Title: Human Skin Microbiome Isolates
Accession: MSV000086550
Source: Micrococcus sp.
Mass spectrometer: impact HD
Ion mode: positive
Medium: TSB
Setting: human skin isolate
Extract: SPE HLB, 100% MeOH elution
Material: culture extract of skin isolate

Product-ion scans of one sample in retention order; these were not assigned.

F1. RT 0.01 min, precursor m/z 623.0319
**strong (>30%)** 477.9854 540.0034 558.0153 623.0314
**medium (5-30%)** 287.9355 289.9307 331.9436 351.9511 353.9466 393.9635 413.9709 415.9666 455.9828 457.9785 475.9889 541.0058
**weak (<5%)** 269.9228 290.9145 291.9261 329.9484 373.9576 395.9594

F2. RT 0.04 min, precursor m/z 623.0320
**strong (>30%)** 477.9853 540.0038 558.0145 623.0316
**medium (5-30%)** 287.9351 289.9305 331.9440 351.9512 393.9642 413.9707 415.9668 455.9828 457.9777 475.9894 541.0054
**weak (<5%)** 269.9237 290.9160 333.9398 353.9467 373.9574 395.9603

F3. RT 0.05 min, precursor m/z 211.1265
**strong (>30%)** 70.0320 98.0297 114.0642 138.1035 154.0510 183.1288 211.1258
**medium (5-30%)** 86.0647 104.9835 110.0327 112.0014 116.9845 122.9967 125.0449 127.0619 130.9788 134.9991 137.0485 148.9884 153.0428 155.1303 166.1009

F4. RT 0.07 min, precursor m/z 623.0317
**strong (>30%)** 477.9854 540.0036 558.0146 623.0314
**medium (5-30%)** 289.9316 331.9442 351.9507 353.9459 393.9640 395.9603 413.9701 415.9674 455.9822 457.9776 475.9893 541.0059
**weak (<5%)** 269.9237 287.9359 291.9277 373.9563 478.9841

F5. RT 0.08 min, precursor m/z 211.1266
**strong (>30%)** 70.0320 98.0309 138.1040 154.0515 183.1286 211.1261
**medium (5-30%)** 72.0117 86.0657 98.9456 104.9833 110.0326 114.0647 122.9974 125.0455 126.0531 134.9992 148.9880 153.0463 155.0541 155.1320 166.0985 194.0983

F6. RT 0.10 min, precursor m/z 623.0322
**strong (>30%)** 477.9853 540.0040 558.0150 623.0316
**medium (5-30%)** 289.9305 331.9444 351.9508 393.9639 413.9706 415.9663 455.9829 457.9779 475.9893 541.0067
**weak (<5%)** 269.9238 290.9158 291.9273 311.9363 333.9410 353.9460 395.9592 478.9854

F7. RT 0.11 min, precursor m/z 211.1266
**strong (>30%)** 70.0314 98.0313 114.0640 138.1034 154.0508 183.1283 211.1260
**medium (5-30%)** 72.0114 86.0655 111.9992 116.9858 122.9985 127.0605 135.0001 137.0463 151.0411 153.0434 155.0595 155.1308 166.1015 194.0990 197.1071

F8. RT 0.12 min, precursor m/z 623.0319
**strong (>30%)** 477.9855 540.0040 558.0146 623.0314
**medium (5-30%)** 289.9316 331.9442 351.9508 393.9638 413.9706 415.9669 455.9830 457.9777 475.9893 541.0049
**weak (<5%)** 269.9231 290.9150 353.9459 373.9550 395.9591 478.9819

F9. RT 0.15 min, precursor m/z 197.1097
**strong (>30%)** 70.0317 98.0305 124.0863 154.0506 197.1096
**medium (5-30%)** 72.0475 72.9044 98.9455 106.9808 112.0005 116.9583 124.9932 132.9325 136.9931 137.0467 141.1137 142.9308 150.9461 153.0426 155.0539 155.9506 169.1128

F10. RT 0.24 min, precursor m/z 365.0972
**strong (>30%)** 140.0443 362.1736 363.1718 365.0970
**medium (5-30%)** 70.0316 110.0427 127.0621 141.0477 155.0591 181.0751 195.0947 203.0337 212.1218 221.0868 234.1079 235.1062 248.1223 249.0822 254.1468 265.1145 267.2012 273.1174

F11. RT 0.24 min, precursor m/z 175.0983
**strong (>30%)** 70.0319
**medium (5-30%)** 71.0188 72.0469 84.0476 112.0587 116.0432 118.9921 130.0731 158.0720 175.0989

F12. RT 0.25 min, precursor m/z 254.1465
**strong (>30%)** 167.0966 195.0940
**medium (5-30%)** 98.0310 125.0451 194.1098 196.0975 254.1464
**weak (<5%)** 70.0318 122.0703 154.0510 166.1124 168.0997

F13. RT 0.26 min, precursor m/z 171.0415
**strong (>30%)** 134.0353
**medium (5-30%)** 106.0369 124.0499 135.0386 152.0476
**weak (<5%)** 79.0219 123.0415

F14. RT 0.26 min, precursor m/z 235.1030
**strong (>30%)** 110.0437 235.1030
**medium (5-30%)** 82.0210 83.0287 93.0149 154.0511 162.0808 207.1058 217.0914
**weak (<5%)** 70.0315 81.0133 111.0466 121.0134 137.0467 138.0419 149.0477 166.0398

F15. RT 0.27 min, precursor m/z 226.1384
**strong (>30%)** 125.0451 154.0511 209.1106
**medium (5-30%)** 70.0320 84.0499 98.0308 112.0485 136.0874 141.0781 153.0433 181.1133 210.1138 226.1382
**weak (<5%)** 99.0625 100.0472 126.0495 127.0612 138.1032 155.0548 169.0760 183.1283 211.1260

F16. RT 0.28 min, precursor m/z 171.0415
**strong (>30%)** 134.0352
**medium (5-30%)** 106.0371 124.0497 135.0384 152.0477
**weak (<5%)** 79.0224 80.0178 94.0355 123.0416

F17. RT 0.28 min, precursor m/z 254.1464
**strong (>30%)** 167.0965 195.0939
**medium (5-30%)** 98.0309 125.0450 194.1096 196.0972 254.1466
**weak (<5%)** 70.0316 122.0702 154.0507 166.1124 168.0996 197.1079

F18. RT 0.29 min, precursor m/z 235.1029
**strong (>30%)** 110.0436 235.1031
**medium (5-30%)** 70.0317 82.0210 83.0289 93.0148 154.0507 162.0806 207.1060 217.0912
**weak (<5%)** 81.0132 111.0464 121.0134 137.0462 138.0420 146.0369 149.0474 166.0395

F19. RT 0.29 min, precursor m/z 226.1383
**strong (>30%)** 125.0452 154.0511 209.1108
**medium (5-30%)** 70.0317 84.0495 98.0309 112.0483 141.0782 153.0430 181.1134
**weak (<5%)** 99.0629 126.0490 127.0613 136.0874 138.1032 155.0544 169.0763 181.0766 183.1283 210.1137 211.1257 226.1393

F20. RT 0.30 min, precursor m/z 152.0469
**strong (>30%)** 110.0068 134.0349 135.0051
**medium (5-30%)** 70.0324 77.0065 79.0223 79.9923 80.0172 81.0254 82.0324 94.0360 95.0226 106.0377 108.0141 109.0140 123.0657 124.0480 127.0253 127.0605 128.0213 135.0381 150.0527

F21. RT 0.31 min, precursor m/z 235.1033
**strong (>30%)** 110.0436 235.1030
**medium (5-30%)** 82.0210 93.0149 146.0367 154.0512 162.0807 207.1058 217.0914
**weak (<5%)** 70.0316 81.0131 83.0289 95.0311 111.0466 121.0129 128.0239 137.0469 149.0479 166.0395

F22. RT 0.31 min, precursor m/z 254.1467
**strong (>30%)** 167.0963 195.0938
**medium (5-30%)** 98.0307 125.0450 194.1098 196.0968 254.1466
**weak (<5%)** 70.0315 110.0433 122.0699 154.0513 166.1120 168.1002

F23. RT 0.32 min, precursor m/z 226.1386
**strong (>30%)** 125.0451 154.0511 209.1106
**medium (5-30%)** 70.0318 84.0497 98.0305 112.0490 141.0780 153.0430 169.0762 181.1132 210.1145 226.1369
**weak (<5%)** 126.0499 127.0605 136.0870 155.0540 183.1284 211.1258

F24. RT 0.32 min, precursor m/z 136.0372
**strong (>30%)** 119.0087 136.0370
**medium (5-30%)** 91.9944 94.0099 109.0232 120.0107
**weak (<5%)** 64.9795

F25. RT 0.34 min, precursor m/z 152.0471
**strong (>30%)** 134.0350 135.0053
**medium (5-30%)** 70.0317 77.0066 79.0223 80.0177 81.0256 82.0329 94.0350 106.0367 107.0440 108.0148 110.0074 123.0409 123.0662 124.0491 127.0244 135.0378 150.0534
**weak (<5%)** 95.0208 109.0207 137.0223

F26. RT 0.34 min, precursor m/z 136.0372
**strong (>30%)** 119.0086 136.0366
**medium (5-30%)** 91.9943 94.0102 120.0122
**weak (<5%)** 66.9951 91.0232 109.0228 110.0063

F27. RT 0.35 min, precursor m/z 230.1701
**strong (>30%)** 100.0468 211.1228
**medium (5-30%)** 70.0316 72.0478 84.0498 85.0079 98.0310 99.0626 110.0431 112.0484 113.0073 114.0635 125.0449 126.0478 127.0598 138.1030 155.0537 156.0603 169.0752 183.1286 212.1267 230.1700

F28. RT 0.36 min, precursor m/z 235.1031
**strong (>30%)** 110.0436 235.1030
**medium (5-30%)** 82.0212 83.0292 93.0147 128.0240 146.0365 154.0511 162.0808 207.1059 217.0909
**weak (<5%)** 70.0318 81.0130 111.0461 121.0130 137.0460 138.0417 149.0478 166.0389

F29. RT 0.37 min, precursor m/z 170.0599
**strong (>30%)** 134.0351
**medium (5-30%)** 70.0315 96.0506 98.0304 106.0375 124.0493 135.0390 152.0474
**weak (<5%)** 72.0122 79.0225 80.0171 94.0355 123.0433 141.0789 153.0492

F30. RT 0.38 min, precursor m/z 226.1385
**strong (>30%)** 125.0451 154.0509 209.1106
**medium (5-30%)** 70.0317 72.0478 84.0496 85.0086 99.0625 112.0483 113.0072 127.0608 136.0875 138.1035 153.0430 156.0669 181.1137 183.1290 210.1140 211.1261
**weak (<5%)** 98.0308 126.0490 226.1383

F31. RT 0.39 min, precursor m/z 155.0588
**strong (>30%)** 70.0317 82.0337 127.0608 155.0586
**medium (5-30%)** 85.0092 95.0309 98.0308 99.0626 124.0376
**weak (<5%)** 80.0183 83.0391 107.0334 108.0399 108.0519 109.0477 110.0337 123.0283 125.0457 128.0645 130.0405 136.0497 153.0443

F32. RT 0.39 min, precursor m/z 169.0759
**strong (>30%)** 70.0316 96.0512 104.0291 121.0576 134.0353 169.0760
**medium (5-30%)** 72.0111 92.0272 98.0309 103.0257 106.0376 120.0540 122.0651 124.0498 135.0379 141.0780 152.0474 154.0507
**weak (<5%)** 80.0253 91.0235 94.0434 167.0584

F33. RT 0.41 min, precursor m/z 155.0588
**strong (>30%)** 70.0315 82.0338 127.0608 155.0588
**medium (5-30%)** 85.0082 98.0306 99.0620 110.0325 123.0280 124.0370
**weak (<5%)** 71.0339 80.0188 83.0400 93.0257 95.0310 108.0410 112.0488 125.0433 136.0505 137.0462 138.0311 153.0425

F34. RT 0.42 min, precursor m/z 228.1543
**strong (>30%)** 70.0315 84.0498 99.0627 112.0474 113.0075 125.0451 127.0611 138.1031 154.0513 181.0774 183.1294 209.1102 211.1260
**medium (5-30%)** 72.0478 82.0339 84.0134 85.0084 98.0312 156.0667 166.1000 169.0754 181.1131

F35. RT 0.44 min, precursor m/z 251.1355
**strong (>30%)** 110.0437 167.0966 195.0939
**medium (5-30%)** 98.0309 125.0452 178.1136 194.1096 251.1352
**weak (<5%)** 70.0317 82.0212 83.0289 86.0657 93.0150 122.0701 154.0513 166.0395 196.0971 223.1388

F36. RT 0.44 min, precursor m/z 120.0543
**strong (>30%)** 77.0060 91.0231 103.0254
**medium (5-30%)** 81.0023 95.0210 102.0175 104.0320 105.0154 118.0391 120.0540
**weak (<5%)** 96.0244

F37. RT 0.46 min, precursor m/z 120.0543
**strong (>30%)** 77.0065 91.0240 103.0253
**medium (5-30%)** 92.0297 95.0209 102.0176 104.0298 105.0173 118.0398 120.0536
**weak (<5%)** 65.0040

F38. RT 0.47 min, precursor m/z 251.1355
**strong (>30%)** 110.0437 167.0967 195.0938
**medium (5-30%)** 98.0307 125.0451 136.0380 178.1134 194.1096 196.0972 251.1355
**weak (<5%)** 70.0316 82.0211 83.0292 86.0656 93.0147 95.0306 111.0457 120.0539 122.0703 154.0502 166.0394 223.1381

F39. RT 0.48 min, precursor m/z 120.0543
**strong (>30%)** 77.0065 91.0240 103.0258
**medium (5-30%)** 65.0046 92.0298 95.0197 102.0175 104.0295 105.0161 118.0389 120.0545
**weak (<5%)** 93.0364

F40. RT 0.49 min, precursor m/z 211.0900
**strong (>30%)** 70.0317 98.0308 114.0276 146.0367 168.0343 211.0899
**medium (5-30%)** 68.0154 86.0290 91.0246 94.0352 96.0150 118.0384 120.0182 132.0192 134.0346 137.0829 154.0514 165.0804 170.0498 186.0457 193.0772
**weak (<5%)** 136.0505

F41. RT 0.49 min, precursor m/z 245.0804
**strong (>30%)** 125.0452 181.0771
**medium (5-30%)** 84.0131 153.0791 182.0802
**weak (<5%)** 70.0319 84.0499 86.0652 113.0800 141.0780 142.0808 226.1456

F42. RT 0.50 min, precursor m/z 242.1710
**strong (>30%)** 84.0495 113.0801 141.0782 152.1205 181.0773 197.1458 225.1426
**medium (5-30%)** 85.0083 86.0658 96.0512 112.0482 113.0074 114.0150 120.0534 125.0451 129.0768 153.0784 169.0767 170.0839 180.1183 226.1455 242.1709

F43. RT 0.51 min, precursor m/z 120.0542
**strong (>30%)** 77.0059 91.0246 103.0258 120.0555
**medium (5-30%)** 78.0091 79.0197 92.0262 93.0400 95.0196 102.0163 105.0189 117.0301 118.0387
**weak (<5%)** 65.0053

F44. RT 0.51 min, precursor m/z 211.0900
**strong (>30%)** 98.0309 114.0277 211.0899
**medium (5-30%)** 68.0160 70.0317 86.0292 94.0354 118.0381 120.0175 132.0191 146.0364 165.0807 167.0968 168.0345 170.0500 186.0473
**weak (<5%)** 91.0248 96.0147 119.0401 134.0354 138.1050 147.0393

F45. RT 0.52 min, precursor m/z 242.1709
**strong (>30%)** 84.0496 113.0799 141.0782 152.1207 181.0767 197.1461 225.1432
**medium (5-30%)** 85.0087 86.0652 96.0509 112.0484 113.0070 114.0149 125.0449 129.0764 142.0811 153.0791 169.0757 170.0839 180.1171 226.1467 242.1709

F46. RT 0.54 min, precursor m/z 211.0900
**strong (>30%)** 98.0309 114.0276 211.0899
**medium (5-30%)** 68.0160 70.0316 86.0290 118.0387 120.0179 138.1039 146.0362 168.0342 170.0502 186.0458
**weak (<5%)** 84.0131 84.0499 91.0243 99.0346 125.0446 132.0199 152.0469 154.0499 167.0956

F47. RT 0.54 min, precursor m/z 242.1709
**strong (>30%)** 84.0495 113.0799 141.0781 152.1208 181.0772 197.1461 225.1430
**medium (5-30%)** 85.0085 86.0653 96.0513 112.0485 113.0072 114.0153 124.0499 125.0453 129.0768 153.0800 169.0753 170.0840 180.1183 226.1475 242.1709

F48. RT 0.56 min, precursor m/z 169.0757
**strong (>30%)** 70.0318 169.0760
**medium (5-30%)** 72.0114 96.0512 98.0308 104.0281 121.0563 124.0494 134.0360 141.0777 152.0475 154.0506
**weak (<5%)** 71.0339 103.0252 120.0522 139.0629 167.0584

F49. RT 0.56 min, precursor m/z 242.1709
**strong (>30%)** 84.0497 113.0800 141.0780 152.1205 181.0770 197.1460 225.1430
**medium (5-30%)** 85.0082 86.0655 96.0510 112.0481 113.0069 114.0145 125.0452 129.0766 142.0825 169.0754 170.0839 180.1185 198.1505 226.1475 242.1704

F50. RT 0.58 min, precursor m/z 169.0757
**strong (>30%)** 70.0315 98.0307 169.0759
**medium (5-30%)** 72.0110 96.0514 124.0496 134.0353 141.0794 152.0475 154.0500
**weak (<5%)** 68.0167 71.0360 99.0290 104.0295 108.0419 109.0498 113.0795 123.0651 125.0811 139.0629 153.0430 167.0596

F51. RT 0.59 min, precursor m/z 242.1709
**strong (>30%)** 84.0497 112.0484 113.0801 141.0782 152.1206 197.1458 225.1429
**medium (5-30%)** 85.0085 86.0654 95.0203 96.0513 113.0072 114.0148 129.0766 142.0804 169.0757 170.0840 180.1183 181.0771 226.1465 242.1700
**weak (<5%)** 125.0453

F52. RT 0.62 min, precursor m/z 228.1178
**strong (>30%)** 113.0799 141.0783
**medium (5-30%)** 70.0315 84.0494 85.0088 86.0659 96.0514 113.0072 125.0452 159.0695 169.0758 181.0764 211.0894
**weak (<5%)** 69.0364 84.0129 114.0829 120.0544 124.0500 142.0807 143.0498 183.1282 186.0726

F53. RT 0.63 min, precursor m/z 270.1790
**strong (>30%)** 183.1291 211.1265
**medium (5-30%)** 70.0314 86.0652 98.0307 113.0802 138.1035 141.0781 166.1013 184.1322 212.1298 253.1512 270.1792
**weak (<5%)** 84.0497 109.0470 110.0332 112.0588 120.0539 125.0449 129.0766 165.1168 182.1445

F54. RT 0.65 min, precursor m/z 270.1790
**strong (>30%)** 183.1291 211.1263
**medium (5-30%)** 70.0320 98.0306 113.0800 138.1031 141.0782 166.1012 184.1322 212.1297 270.1783
**weak (<5%)** 84.0501 86.0653 109.0481 110.0359 112.0588 125.0452 129.0764 155.0588 165.1169 182.1451 253.1512

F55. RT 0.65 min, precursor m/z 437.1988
**strong (>30%)** 136.0510 203.0842
**medium (5-30%)** 70.0319 110.0435 115.0592 127.0606 129.0764 137.0545 141.0784 155.0588 156.0547 169.1122 188.0515 201.1054 204.0871 207.0951 212.1214 226.1025 235.0911 269.1471
**weak (<5%)** 120.0548 169.0778

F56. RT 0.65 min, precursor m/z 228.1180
**strong (>30%)** 113.0800 141.0783 159.0695
**medium (5-30%)** 70.0319 84.0491 85.0087 86.0654 96.0508 113.0075 142.0806 169.0759 181.0771 211.0905
**weak (<5%)** 98.0301 110.0435 114.0835 120.0548 124.0501 125.0446 143.0477 183.1293 211.1253

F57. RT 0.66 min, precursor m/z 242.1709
**strong (>30%)** 84.0497 113.0799 141.0782 152.1204 197.1461 225.1432
**medium (5-30%)** 85.0084 86.0655 96.0514 112.0482 113.0073 114.0150 169.0758 170.0838 180.1183 226.1462 242.1705
**weak (<5%)** 95.0200 124.0495 129.0767 142.0802 198.1498

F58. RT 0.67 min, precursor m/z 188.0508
**strong (>30%)** 115.0272 118.0384 143.0489
**medium (5-30%)** 91.0237 116.0327 117.0314 119.0410 142.0410 144.0561 146.0365 170.0387
**weak (<5%)** 103.0256 127.0279 128.0244 145.0589 155.0381

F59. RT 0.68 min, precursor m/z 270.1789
**strong (>30%)** 183.1292 211.1263
**medium (5-30%)** 86.0651 98.0308 113.0796 138.1033 141.0783 166.1011 184.1326 212.1298 253.1508 270.1787
**weak (<5%)** 70.0316 84.0493 110.0343 112.0595 115.0596 155.0588 182.1452 210.1427

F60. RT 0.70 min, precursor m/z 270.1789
**strong (>30%)** 183.1293 211.1264
**medium (5-30%)** 86.0656 98.0307 113.0801 138.1035 141.0781 166.1008 184.1323 212.1289 253.1507 270.1791
**weak (<5%)** 70.0318 110.0334 112.0592 120.0546 125.0444 165.1175 182.1457
